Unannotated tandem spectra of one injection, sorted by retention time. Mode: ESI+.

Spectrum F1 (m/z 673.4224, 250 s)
<peaks>
673.428=100
85.067=19
671.371=16
552.687=16
218.955=15
406.839=14
407.848=13
582.645=13
617.352=13
463.283=12
133.085=12
378.825=12
625.993=11
519.322=11
652.382=11
156.973=10
392.854=10
191.132=10
636.160=10
236.060=9
318.107=9
581.007=9
608.814=9
478.933=9
630.981=9
409.895=8
590.988=8
637.348=8
</peaks>

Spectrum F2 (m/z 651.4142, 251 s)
<peaks>
651.407=100
133.089=17
318.205=10
209.124=10
564.661=9
608.873=8
87.042=8
386.107=8
542.112=8
579.663=7
240.959=7
534.991=7
545.019=7
165.016=7
428.248=7
518.474=7
632.398=7
217.148=7
524.837=6
536.874=6
607.288=6
365.815=6
573.109=6
649.131=6
420.872=6
518.629=6
533.675=6
617.264=6
</peaks>

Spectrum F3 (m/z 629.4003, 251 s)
<peaks>
629.392=100
189.113=21
505.477=14
593.393=13
483.782=13
511.259=12
194.893=12
205.145=12
588.831=11
148.107=11
271.708=11
103.076=10
154.933=10
481.331=10
526.752=10
609.364=10
539.094=10
235.913=9
205.807=8
435.258=8
626.859=8
260.109=8
276.896=8
403.480=8
471.803=7
87.080=7
626.342=7
424.888=7
</peaks>

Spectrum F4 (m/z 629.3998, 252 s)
<peaks>
629.394=100
147.101=17
465.762=8
256.175=8
502.250=8
305.250=8
196.144=8
407.204=7
473.217=7
627.456=7
249.169=6
220.151=6
517.752=6
541.316=6
505.042=6
537.159=6
541.026=6
377.047=6
191.124=5
579.265=5
237.116=5
491.803=5
271.232=5
367.011=5
469.028=5
510.250=5
554.097=5
338.107=5
</peaks>

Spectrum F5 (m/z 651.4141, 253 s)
<peaks>
651.406=100
648.281=15
337.000=12
445.074=12
233.063=12
276.161=12
565.992=12
266.873=11
479.192=11
266.916=11
424.805=10
119.084=10
147.103=10
480.798=10
354.907=9
596.911=9
487.755=8
622.021=8
372.757=8
547.725=8
580.628=8
600.737=8
249.162=8
520.052=8
524.707=8
422.104=7
191.124=7
548.890=7
</peaks>

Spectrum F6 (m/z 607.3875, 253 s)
<peaks>
607.380=100
124.081=14
165.100=10
101.058=9
307.177=9
85.065=8
186.946=8
540.741=8
547.187=8
436.800=8
147.103=8
443.175=7
470.800=7
175.094=7
591.357=7
516.227=7
117.962=7
189.113=7
288.193=7
489.051=7
562.817=7
478.894=6
568.189=6
226.000=6
571.842=6
244.167=6
516.369=6
88.046=6
</peaks>

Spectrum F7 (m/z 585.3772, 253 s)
<peaks>
585.376=100
103.080=39
117.092=32
129.092=31
194.122=30
299.136=28
203.127=25
517.322=24
566.827=24
387.796=23
101.080=22
133.087=21
431.727=21
583.854=21
583.404=20
211.971=20
237.160=20
365.910=20
286.138=19
458.713=19
261.124=18
390.855=18
450.807=18
546.960=18
515.062=18
563.325=18
391.305=17
427.264=17
</peaks>

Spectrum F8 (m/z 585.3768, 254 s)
<peaks>
585.369=100
299.143=25
131.071=16
560.922=14
583.265=13
104.080=13
241.892=13
95.084=12
140.096=12
273.811=12
434.772=12
363.110=12
318.200=12
479.189=12
549.304=12
133.087=11
464.192=11
451.285=11
91.964=10
304.185=10
338.115=10
535.568=10
541.060=10
564.110=10
520.789=10
147.096=9
306.898=9
187.143=9
</peaks>

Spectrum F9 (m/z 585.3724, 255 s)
<peaks>
585.370=100
423.206=13
277.229=12
583.170=12
326.693=12
549.354=11
233.192=11
100.084=10
147.098=10
266.856=10
198.137=9
268.839=9
343.183=9
467.811=9
400.165=9
569.992=9
582.990=8
291.193=8
513.245=8
552.008=8
171.992=7
203.110=7
583.273=7
205.149=7
272.131=7
485.656=7
499.733=7
518.031=7
</peaks>

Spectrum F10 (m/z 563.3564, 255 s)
<peaks>
552.365=100
543.044=96
328.903=94
473.778=92
256.186=89
397.397=89
258.168=87
107.070=83
500.936=83
343.177=81
487.319=79
89.058=77
103.076=77
184.868=77
489.938=77
511.304=72
335.942=70
404.750=70
268.941=66
217.032=64
433.954=64
180.939=62
191.130=60
115.110=57
296.937=57
399.854=57
433.716=57
326.041=55
</peaks>

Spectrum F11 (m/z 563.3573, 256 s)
<peaks>
563.361=100
179.121=12
198.897=12
503.316=9
403.187=9
481.485=9
507.909=9
87.042=9
347.202=9
263.191=8
560.057=8
132.986=8
293.213=8
387.238=8
561.398=8
391.248=7
493.289=7
430.969=7
202.118=6
219.155=6
499.717=6
266.999=5
524.939=5
461.031=5
501.056=5
310.307=5
490.305=4
</peaks>

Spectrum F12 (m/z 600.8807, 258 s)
<peaks>
600.880=100
422.311=25
89.063=21
417.241=21
598.701=21
401.852=18
208.138=18
335.077=16
366.734=16
453.914=16
598.324=14
173.115=13
485.743=13
339.022=12
400.861=12
458.326=12
467.255=12
471.275=12
595.241=11
544.294=10
368.892=10
381.969=10
493.299=10
307.179=8
554.974=8
559.367=8
</peaks>

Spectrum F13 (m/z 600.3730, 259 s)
<peaks>
600.376=100
89.057=9
535.322=8
598.428=8
546.795=6
584.291=6
440.886=6
143.106=6
516.842=6
522.700=5
354.843=5
491.863=5
542.041=5
299.896=5
478.808=5
80.948=4
560.870=4
389.093=4
213.116=4
502.697=4
584.148=4
286.856=3
556.734=3
</peaks>

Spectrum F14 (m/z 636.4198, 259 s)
<peaks>
634.658=100
196.096=82
399.233=80
591.016=72
103.076=68
193.118=68
473.181=66
152.044=62
530.180=60
576.802=60
395.264=58
514.674=58
397.758=54
608.848=54
621.151=54
335.162=52
489.787=52
461.196=50
524.488=50
570.714=50
343.743=46
373.221=46
634.428=46
592.230=42
592.615=42
607.672=42
559.252=40
474.814=36
</peaks>

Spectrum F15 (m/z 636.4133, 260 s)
<peaks>
636.406=100
133.089=18
339.308=14
633.891=14
234.165=13
633.930=12
548.782=12
279.178=10
253.128=10
600.877=10
333.188=10
284.133=9
625.415=9
414.206=9
300.868=9
425.774=9
115.075=8
501.300=8
506.768=8
633.391=8
103.076=8
524.767=8
381.819=8
385.225=8
574.038=8
625.924=8
517.100=8
270.029=7
</peaks>

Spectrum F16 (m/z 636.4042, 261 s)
<peaks>
636.405=100
89.059=10
625.937=9
195.977=8
543.228=8
596.332=8
235.153=8
186.119=7
281.194=7
459.039=7
633.171=7
477.283=7
534.341=6
445.816=6
545.719=6
147.111=5
469.258=5
584.294=5
601.296=5
516.736=5
592.050=5
331.058=5
368.907=5
289.936=5
512.733=4
521.256=4
362.884=4
472.875=4
</peaks>

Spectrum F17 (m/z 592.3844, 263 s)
<peaks>
226.879=100
120.080=92
103.078=86
150.094=86
528.102=84
89.059=82
259.159=82
117.093=78
504.727=75
345.988=73
476.211=73
173.116=71
317.059=65
409.185=65
488.088=65
541.332=65
479.057=59
385.093=57
419.272=55
524.734=55
528.778=55
550.831=55
249.047=53
516.127=53
556.367=45
552.231=41
</peaks>

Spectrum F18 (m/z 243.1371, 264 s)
<peaks>
243.137=100
179.979=12
217.886=7
218.870=6
127.110=6
213.885=6
187.020=5
202.112=5
</peaks>

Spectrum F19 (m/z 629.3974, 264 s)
<peaks>
629.394=100
103.080=16
186.123=15
147.116=13
81.032=10
204.839=10
219.126=10
312.858=9
255.238=8
309.705=8
372.823=8
534.649=8
189.128=8
255.211=8
607.347=8
145.123=8
487.306=8
627.420=8
205.143=7
574.129=7
414.819=7
500.075=7
505.297=6
591.740=6
584.311=6
604.915=5
501.256=5
</peaks>

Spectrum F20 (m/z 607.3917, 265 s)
<peaks>
607.389=100
237.165=28
275.166=23
201.116=21
202.120=19
449.266=14
445.045=14
315.200=13
569.622=13
582.361=13
582.316=12
323.722=12
229.147=11
462.877=11
510.326=11
540.957=11
410.651=10
291.180=10
385.240=10
586.079=10
605.442=10
383.223=10
587.123=10
400.748=9
529.068=9
458.825=8
594.266=8
505.151=8
</peaks>

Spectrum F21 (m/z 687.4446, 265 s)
<peaks>
687.445=100
200.949=13
443.889=12
537.846=12
632.400=12
256.162=11
591.305=11
117.090=11
358.847=11
616.982=11
658.321=11
243.016=10
525.871=9
664.068=9
443.742=9
418.765=9
515.913=9
553.294=9
667.127=9
595.828=8
533.336=7
541.794=7
643.656=7
245.152=7
585.826=7
612.842=7
506.210=6
513.856=6
</peaks>

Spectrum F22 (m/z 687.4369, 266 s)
<peaks>
687.436=100
416.711=13
550.749=12
525.776=12
454.829=11
282.181=11
375.816=11
561.802=11
685.418=11
335.183=10
428.282=10
664.689=10
684.906=10
103.073=10
606.888=10
610.874=10
191.133=9
567.556=9
643.832=9
655.251=9
380.798=8
492.791=8
536.445=8
601.736=8
354.977=8
530.249=8
441.115=7
464.903=7
</peaks>

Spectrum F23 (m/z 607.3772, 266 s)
<peaks>
607.385=100
280.911=15
596.401=12
588.351=12
288.196=12
549.701=11
552.977=11
523.246=11
581.416=11
145.081=10
526.732=9
604.377=9
588.983=9
516.555=9
320.806=9
400.756=9
496.876=9
530.903=9
251.028=8
497.714=8
142.946=7
543.804=7
420.261=7
526.800=7
570.710=7
599.002=7
603.630=7
304.936=6
</peaks>

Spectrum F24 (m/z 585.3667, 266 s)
<peaks>
572.151=100
583.364=92
476.159=82
407.884=76
531.604=76
103.075=75
187.135=73
192.127=71
206.960=67
286.143=67
567.531=63
101.057=61
305.128=59
431.303=59
582.358=59
370.839=57
583.220=57
369.219=55
387.983=55
583.255=55
417.222=53
485.890=53
574.869=53
532.694=51
535.780=51
249.874=49
284.846=49
313.149=47
</peaks>

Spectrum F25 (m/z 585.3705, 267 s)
<peaks>
585.373=100
391.889=10
83.087=8
147.099=8
87.045=8
583.252=7
297.126=7
473.341=6
219.153=6
411.773=6
583.857=6
429.284=6
313.222=6
523.768=5
350.966=5
375.211=5
556.352=5
542.953=5
543.221=5
115.075=5
115.114=5
342.862=5
546.276=5
83.020=4
473.775=4
563.144=4
179.039=4
299.138=4
</peaks>

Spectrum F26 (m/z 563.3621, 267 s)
<peaks>
563.362=100
230.142=16
239.141=15
539.770=14
334.717=13
361.215=12
94.071=12
219.164=11
229.144=11
505.759=11
460.813=11
321.374=10
531.031=10
512.308=9
133.085=8
308.218=8
233.177=8
374.860=6
433.061=6
436.762=6
556.927=6
428.850=6
</peaks>

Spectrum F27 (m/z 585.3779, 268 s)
<peaks>
585.370=100
583.263=10
582.691=10
410.285=9
494.413=8
514.888=8
186.126=8
237.142=8
97.103=7
583.025=7
582.350=7
89.059=6
137.058=6
448.819=6
428.790=6
488.297=6
280.819=5
296.908=5
524.814=5
565.130=5
252.977=4
273.988=4
330.763=4
241.141=4
531.355=4
564.712=4
319.823=3
</peaks>

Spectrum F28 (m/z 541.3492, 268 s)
<peaks>
541.344=100
101.104=18
133.085=13
432.846=13
537.658=12
539.320=12
81.032=11
340.936=11
486.227=10
419.730=10
208.122=9
273.826=8
89.061=7
200.952=7
434.809=7
444.800=7
537.723=6
167.036=6
452.713=6
429.339=5
</peaks>

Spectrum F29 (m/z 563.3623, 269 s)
<peaks>
563.358=100
100.085=7
560.960=7
375.662=6
478.769=6
560.349=6
189.021=6
215.129=6
178.122=6
191.135=6
524.405=6
334.129=6
498.113=6
544.788=6
545.311=6
161.122=5
233.020=5
108.942=5
273.167=5
520.990=5
293.205=5
481.899=5
288.698=4
291.117=4
475.273=4
445.101=4
501.737=4
282.306=4
</peaks>

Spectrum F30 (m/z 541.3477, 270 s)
<peaks>
541.342=100
89.057=24
539.323=23
215.112=15
392.987=13
145.123=12
281.193=11
410.091=11
87.082=11
503.115=11
264.988=11
491.111=11
392.263=11
412.811=10
87.063=10
151.084=10
497.894=10
390.297=9
434.775=9
455.746=9
538.839=9
455.001=8
503.797=8
498.273=7
82.942=7
107.965=7
489.297=6
512.284=6
</peaks>

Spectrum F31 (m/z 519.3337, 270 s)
<peaks>
519.331=100
516.820=15
230.153=13
101.102=11
171.094=11
186.120=11
120.982=10
253.163=10
260.163=9
208.135=9
86.063=9
145.106=8
405.938=8
461.386=8
350.267=7
455.709=7
144.013=7
502.392=7
253.102=6
227.148=6
480.285=6
332.847=6
476.234=6
162.909=5
293.805=5
465.795=5
177.110=5
390.799=5
</peaks>

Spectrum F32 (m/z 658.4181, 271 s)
<peaks>
658.421=100
558.337=14
282.175=12
302.344=11
196.983=10
595.233=10
340.730=10
622.942=10
161.114=9
656.739=9
248.192=8
377.272=7
555.903=7
595.138=7
616.172=7
178.952=6
574.715=6
577.896=6
101.062=6
522.951=6
534.290=6
312.893=6
451.232=6
513.660=6
497.193=5
503.071=5
560.653=5
515.057=5
</peaks>

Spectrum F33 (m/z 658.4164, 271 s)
<peaks>
658.412=100
578.383=20
427.724=18
115.111=16
622.505=16
594.859=15
83.024=13
374.920=13
656.404=13
655.982=12
219.121=11
499.820=11
637.876=11
145.130=10
294.044=10
560.260=10
268.902=10
525.726=9
635.646=9
610.021=9
633.800=9
101.096=9
305.218=9
439.794=8
337.221=8
353.102=8
619.703=8
475.291=7
</peaks>

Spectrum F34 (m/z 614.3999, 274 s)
<peaks>
614.391=100
147.103=15
159.142=14
228.131=12
373.171=11
295.127=11
572.655=11
115.104=11
321.236=10
353.226=10
335.189=9
452.215=9
375.156=9
611.289=9
424.707=8
215.059=8
408.844=8
600.373=8
131.108=8
337.042=8
537.651=8
389.977=7
437.854=7
558.053=5
</peaks>

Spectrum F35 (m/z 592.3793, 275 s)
<peaks>
592.380=100
431.804=14
590.372=14
291.905=13
198.132=11
566.661=11
588.998=11
548.997=10
455.728=10
417.184=10
257.148=9
330.926=9
301.169=9
569.200=8
459.288=8
237.158=7
302.809=7
543.963=7
184.898=7
551.057=7
590.264=7
422.775=6
533.213=6
449.273=5
527.774=5
</peaks>

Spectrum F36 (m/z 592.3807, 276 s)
<peaks>
592.375=100
589.910=26
191.135=24
133.093=21
208.138=19
319.223=18
541.332=17
145.085=17
396.848=14
235.121=13
483.180=13
297.827=12
161.119=12
237.156=12
415.270=12
220.128=11
463.019=11
367.075=11
421.152=11
524.931=10
300.138=10
487.171=10
588.539=10
386.778=9
388.978=9
209.944=9
293.242=9
87.046=8
</peaks>

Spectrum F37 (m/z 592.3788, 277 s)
<peaks>
592.385=100
145.116=19
350.864=17
494.560=15
147.102=14
193.118=14
590.400=13
252.170=12
159.131=12
562.770=12
352.062=11
133.084=11
224.000=11
315.181=10
160.147=10
192.123=10
263.924=10
533.344=10
452.179=9
519.889=9
95.087=9
386.865=9
413.780=9
535.339=8
590.730=8
237.178=7
347.046=7
348.838=7
</peaks>

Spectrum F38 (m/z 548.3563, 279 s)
<peaks>
548.357=100
188.023=12
101.060=11
517.321=10
533.381=10
96.019=10
101.094=10
156.984=9
320.874=9
388.872=9
159.132=8
262.923=8
377.986=8
505.225=8
372.768=7
378.839=7
546.485=7
546.655=7
270.898=7
520.740=7
525.146=6
438.233=5
368.726=5
</peaks>

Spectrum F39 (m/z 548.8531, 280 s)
<peaks>
548.855=100
537.338=25
202.937=23
342.230=22
136.899=21
203.025=21
546.103=21
246.131=20
489.176=20
275.224=19
421.928=18
547.322=18
282.910=17
337.840=17
230.909=14
524.515=14
496.769=13
534.122=13
541.566=13
217.921=13
465.115=13
369.224=11
545.354=11
</peaks>

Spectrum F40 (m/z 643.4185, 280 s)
<peaks>
643.412=100
145.078=17
101.065=15
89.060=13
83.085=12
147.097=12
224.128=12
287.695=11
448.844=10
611.976=10
512.597=10
189.150=10
158.987=9
183.102=9
205.146=9
537.675=9
580.263=9
640.402=9
381.299=9
504.207=9
281.188=9
265.150=8
537.509=8
117.088=8
465.666=7
555.710=7
108.100=7
512.350=7
</peaks>

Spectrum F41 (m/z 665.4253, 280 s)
<peaks>
665.428=100
622.016=20
608.181=14
101.095=13
533.132=12
286.984=10
504.686=10
521.208=10
87.042=10
230.928=10
613.419=9
432.710=9
500.112=9
541.347=9
623.716=9
389.810=8
548.785=8
602.277=8
404.839=8
568.143=8
140.079=6
</peaks>

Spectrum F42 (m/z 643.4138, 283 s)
<peaks>
643.414=100
208.051=13
336.120=13
600.203=11
427.157=11
132.987=10
207.136=10
364.788=10
186.889=10
485.321=10
291.867=9
595.708=9
254.141=9
305.201=9
143.966=7
388.855=7
583.024=7
367.263=7
315.844=6
373.307=5
581.257=5
</peaks>

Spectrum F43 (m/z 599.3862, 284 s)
<peaks>
599.385=100
313.160=27
597.021=18
159.142=16
353.254=15
547.795=14
316.099=13
266.180=12
321.226=12
445.245=12
400.875=12
102.099=11
249.168=11
296.686=11
227.902=11
381.319=11
537.057=10
103.077=9
173.022=9
165.166=9
581.314=9
203.143=9
351.237=9
577.319=9
115.110=8
552.166=8
175.136=8
464.138=7
</peaks>

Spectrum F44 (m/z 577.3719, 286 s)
<peaks>
577.373=100
97.101=15
403.274=15
135.017=14
496.653=14
554.072=14
555.833=13
299.872=12
115.112=11
540.984=11
148.107=11
346.732=11
432.678=11
445.274=10
531.452=10
575.364=10
526.319=10
485.659=9
505.291=9
343.213=9
441.126=9
535.324=9
249.184=8
311.198=8
350.202=8
404.684=8
428.682=8
575.144=8
</peaks>

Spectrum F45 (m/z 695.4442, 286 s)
<peaks>
695.453=100
546.366=17
661.739=13
693.914=13
622.026=12
681.281=12
115.114=11
491.192=11
450.216=11
566.862=11
606.623=11
659.811=11
692.391=11
680.431=10
693.432=10
78.018=9
369.228=9
686.062=9
177.008=9
649.495=9
653.962=9
133.086=8
540.271=7
557.786=7
615.480=7
631.699=7
192.130=7
468.388=7
</peaks>

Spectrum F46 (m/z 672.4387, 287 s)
<peaks>
672.432=100
670.426=17
189.153=13
484.974=11
540.001=10
103.078=9
623.082=9
393.712=8
521.631=8
502.234=8
609.351=8
602.453=7
462.276=6
549.330=6
670.220=6
130.025=6
670.345=6
338.828=5
454.662=5
471.325=5
548.985=5
627.602=5
550.233=5
498.797=4
</peaks>

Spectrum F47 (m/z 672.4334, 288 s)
<peaks>
672.432=100
670.422=11
152.941=9
475.834=7
518.064=7
577.371=7
670.515=7
670.078=6
87.048=6
571.021=5
604.405=5
669.416=5
375.247=5
608.825=5
131.105=5
483.707=5
492.147=5
525.635=5
546.994=5
319.241=4
629.034=4
653.616=4
268.112=4
475.718=4
514.611=4
591.909=4
623.790=4
485.729=4
</peaks>

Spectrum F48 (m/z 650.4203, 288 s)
<peaks>
650.417=100
190.901=9
87.043=8
426.888=8
444.802=8
132.987=7
626.181=7
579.678=7
177.118=6
133.089=6
474.812=6
591.519=6
630.876=6
159.144=6
315.856=6
101.094=5
592.663=5
561.921=5
647.510=5
540.793=5
605.064=5
203.155=4
344.742=4
553.620=4
560.623=4
632.034=4
377.223=4
332.211=4
</peaks>

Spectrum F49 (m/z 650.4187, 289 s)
<peaks>
650.421=100
647.944=17
615.395=13
89.059=12
320.156=11
633.381=10
277.156=10
312.781=9
615.222=9
133.081=9
216.925=9
277.218=9
218.039=9
377.720=8
503.143=8
570.551=8
588.998=8
647.289=8
101.060=8
489.107=8
332.189=7
319.230=7
346.811=7
530.903=7
562.694=7
648.390=6
383.839=6
413.161=6
</peaks>

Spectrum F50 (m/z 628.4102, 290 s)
<peaks>
628.409=100
215.143=25
422.788=25
556.453=25
537.947=21
606.368=21
190.224=20
366.276=19
431.255=19
303.194=17
595.590=16
607.045=16
307.217=16
365.713=15
569.044=15
307.099=15
329.192=15
359.250=15
299.243=14
495.412=14
433.237=13
526.978=12
87.079=11
239.057=11
349.809=11
467.800=11
502.782=11
513.748=11
</peaks>

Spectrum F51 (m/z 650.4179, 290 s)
<peaks>
650.425=100
147.101=21
563.748=13
215.136=13
160.140=11
608.357=11
518.521=10
630.353=10
509.268=10
494.703=10
369.125=9
537.691=9
169.942=9
299.128=9
466.102=8
592.098=8
358.190=7
504.107=7
632.858=7
390.836=7
647.466=7
281.098=7
648.433=7
111.078=7
608.082=6
180.115=6
151.993=5
309.190=5
</peaks>

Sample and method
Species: Homo sapiens
Acquired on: maXis
Preparation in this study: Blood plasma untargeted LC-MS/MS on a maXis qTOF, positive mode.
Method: LC-MS/MS positive mode maXis
Clinical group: before antibiotics
Treatment: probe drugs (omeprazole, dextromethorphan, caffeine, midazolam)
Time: 360 min after dosing
Material: blood plasma
Title: INN - Drug Metabolism Blood
Tags: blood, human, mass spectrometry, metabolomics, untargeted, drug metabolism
